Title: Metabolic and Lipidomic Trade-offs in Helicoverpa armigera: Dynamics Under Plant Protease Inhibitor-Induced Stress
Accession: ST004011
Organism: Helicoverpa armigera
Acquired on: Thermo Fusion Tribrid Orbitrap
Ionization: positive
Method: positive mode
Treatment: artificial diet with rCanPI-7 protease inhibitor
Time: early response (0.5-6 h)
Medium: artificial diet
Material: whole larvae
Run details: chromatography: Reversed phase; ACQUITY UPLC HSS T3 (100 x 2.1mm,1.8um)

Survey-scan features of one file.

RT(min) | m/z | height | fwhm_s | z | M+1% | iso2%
4.78 | 524.3926 | 4.7e4 | 13 | - | - | -
4.81 | 360.3108 | 6.8e5 | 13 | 1 | 20 | -
4.81 | 353.2089 | 6.8e5 | 13 | 1 | 19 | 8
4.81 | 332.2796 | 5.9e5 | 14 | 1 | 22 | -
4.81 | 301.2373 | 5.6e5 | 13 | 1 | 16 | -
4.81 | 241.1798 | 3.4e5 | 13 | 1 | 13 | -
4.81 | 359.2904 | 1.6e5 | 13 | 1 | 24 | -
4.81 | 346.2952 | 1.0e5 | 13 | 1 | 34 | -
4.81 | 594.3642 | 5.5e4 | 14 | - | - | -
4.84 | 651.4813 | 1.5e5 | 9 | 1 | 42 | -
4.84 | 1163.7019 | 1.1e5 | 11 | 1 | 68 | 34
4.90 | 681.3430 | 4.2e5 | 9 | 1 | 39 | 10
4.90 | 973.5339 | 2.7e5 | 9 | 1 | 51 | -
4.90 | 430.3891 | 6.8e4 | 9 | - | - | -
4.90 | 315.2408 | 4.7e4 | 14 | - | - | -
4.93 | 682.3634 | 6.5e5 | 11 | 1 | 42 | 8
4.93 | 702.4948 | 4.8e5 | 11 | 1 | 42 | 9
4.93 | 675.2621 | 1.9e5 | 11 | 1 | 38 | -
4.93 | 968.5787 | 1.8e5 | 9 | 1 | 45 | -
4.93 | 668.3484 | 1.3e5 | 9 | 1 | 23 | -
4.93 | 688.4789 | 1.1e5 | 11 | 1 | 43 | -
4.93 | 1138.6161 | 4.5e4 | 11 | - | - | -
4.96 | 747.4065 | 9.6e5 | 13 | 1 | 45 | 13
4.96 | 701.4743 | 4.8e5 | 15 | 1 | 48 | 13
4.96 | 657.4368 | 4.1e5 | 16 | 1 | 47 | 9
4.96 | 727.2756 | 3.6e5 | 11 | 1 | 39 | 7
4.96 | 834.5270 | 2.0e5 | 22 | 1 | 50 | -
4.96 | 537.3336 | 6.6e4 | 16 | - | - | -
4.96 | 815.3943 | 5.5e4 | 13 | - | - | -
4.96 | 794.5339 | 5.4e4 | 25 | 1 | 44 | -
4.96 | 795.2636 | 5.2e4 | 16 | - | - | -
4.96 | 763.3805 | 4.7e4 | 7 | - | - | -
4.96 | 639.4266 | 4.6e4 | 13 | - | - | -
4.99 | 812.5449 | 7.7e5 | 25 | 1 | 47 | -
4.99 | 814.5609 | 6.2e5 | 16 | 1 | 51 | 15
4.99 | 830.5556 | 2.9e5 | 36 | 1 | 50 | -
4.99 | 413.3376 | 2.5e5 | 15 | 1 | 18 | -
4.99 | 836.5430 | 2.2e5 | 20 | 1 | 48 | -
4.99 | 628.5003 | 1.7e5 | 135 | 1 | 40 | -
4.99 | 721.5374 | 1.6e5 | 18 | 1 | 43 | -
4.99 | 445.2540 | 1.2e5 | 13 | 1 | 22 | -
4.99 | 657.4772 | 1.2e5 | 20 | - | - | -
4.99 | 829.5431 | 1.0e5 | 20 | - | - | -
4.99 | 545.3114 | 1.0e5 | 11 | - | - | -
4.99 | 1083.7335 | 1.0e5 | 9 | 1 | 58 | -
4.99 | 575.2596 | 1.0e5 | 16 | 1 | 30 | -
4.99 | 674.4296 | 9.2e4 | 15 | - | - | -
4.99 | 743.5196 | 7.5e4 | 18 | 1 | 52 | -
4.99 | 852.5376 | 6.9e4 | 24 | 1 | 58 | -
4.99 | 317.2062 | 6.7e4 | 11 | - | - | -
4.99 | 674.4365 | 6.5e4 | 9 | - | - | -
4.99 | 654.3002 | 5.7e4 | 13 | - | - | -
4.99 | 427.3896 | 5.2e4 | 16 | - | - | -
4.99 | 768.4819 | 4.9e4 | 24 | 1 | 48 | -
4.99 | 715.4900 | 4.7e4 | 13 | - | - | -
4.99 | 380.3500 | 4.5e4 | 11 | - | - | -
5.02 | 450.3558 | 1.6e5 | 15 | 1 | 29 | -
5.02 | 631.4189 | 1.4e5 | 13 | 1 | 32 | -
5.02 | 435.3195 | 8.5e4 | 13 | - | - | -
5.02 | 626.4632 | 7.3e4 | 15 | 1 | 33 | -
5.02 | 770.4980 | 6.4e4 | 16 | 1 | 48 | -
5.05 | 550.3872 | 1.1e6 | 15 | 1 | 30 | 5
5.05 | 387.3107 | 8.8e5 | 13 | 1 | 24 | -
5.05 | 422.3479 | 4.8e5 | 13 | 1 | 25 | -
5.05 | 443.2772 | 3.7e5 | 15 | 1 | 22 | 9
5.05 | 288.9220 | 3.3e5 | 60 | - | - | -
5.05 | 405.3213 | 2.7e5 | 13 | 1 | 17 | -
5.05 | 256.2636 | 2.2e5 | 13 | 1 | 19 | -
5.05 | 495.2908 | 2.0e5 | 11 | 1 | 32 | -
5.05 | 634.8769 | 4.4e4 | 58 | - | - | -
5.08 | 572.3693 | 3.5e5 | 15 | 1 | 27 | -
5.08 | 380.3161 | 2.2e5 | 11 | 1 | 21 | -
5.08 | 584.4739 | 2.0e5 | 123 | 1 | 36 | -
5.08 | 424.2802 | 1.5e5 | 13 | 1 | 28 | -
5.08 | 544.3380 | 1.4e5 | 22 | - | - | -
5.08 | 638.4635 | 1.4e5 | 22 | 1 | 37 | -
5.08 | 642.4959 | 1.3e5 | 16 | 1 | 39 | -
5.08 | 647.4512 | 1.2e5 | 18 | 1 | 48 | -
5.08 | 483.2746 | 9.4e4 | 15 | 1 | 28 | -
5.08 | 424.8972 | 9.2e4 | 60 | - | - | -
5.08 | 651.4221 | 6.9e4 | 22 | 1 | 44 | -
5.08 | 402.2981 | 6.4e4 | 7 | - | - | -
5.08 | 698.5212 | 5.4e4 | 16 | 1 | 44 | -
5.08 | 669.4330 | 5.3e4 | 16 | - | - | -
5.08 | 543.3328 | 5.2e4 | 9 | - | - | -
5.08 | 492.2677 | 5.0e4 | 11 | - | - | -
5.08 | 653.4379 | 4.3e4 | 24 | 1 | 68 | -
5.11 | 810.5290 | 3.6e5 | 33 | 1 | 47 | -
5.11 | 656.4740 | 2.7e5 | 22 | - | - | -
5.11 | 828.5395 | 1.6e5 | 38 | - | - | -
5.11 | 348.2875 | 1.5e5 | 16 | 1 | 23 | -
5.11 | 542.3223 | 1.3e5 | 22 | - | - | -
5.11 | 667.4170 | 9.0e4 | 18 | 1 | 37 | -
5.11 | 719.5218 | 8.8e4 | 16 | 1 | 40 | -
5.11 | 622.4683 | 7.8e4 | 29 | - | - | -
5.11 | 643.4194 | 7.7e4 | 24 | 1 | 46 | -
5.11 | 632.4588 | 6.7e4 | 31 | - | - | -
5.11 | 650.4402 | 6.7e4 | 15 | - | - | -
5.11 | 834.6156 | 6.6e4 | 66 | - | - | -
5.11 | 627.4237 | 5.4e4 | 24 | 1 | 36 | -
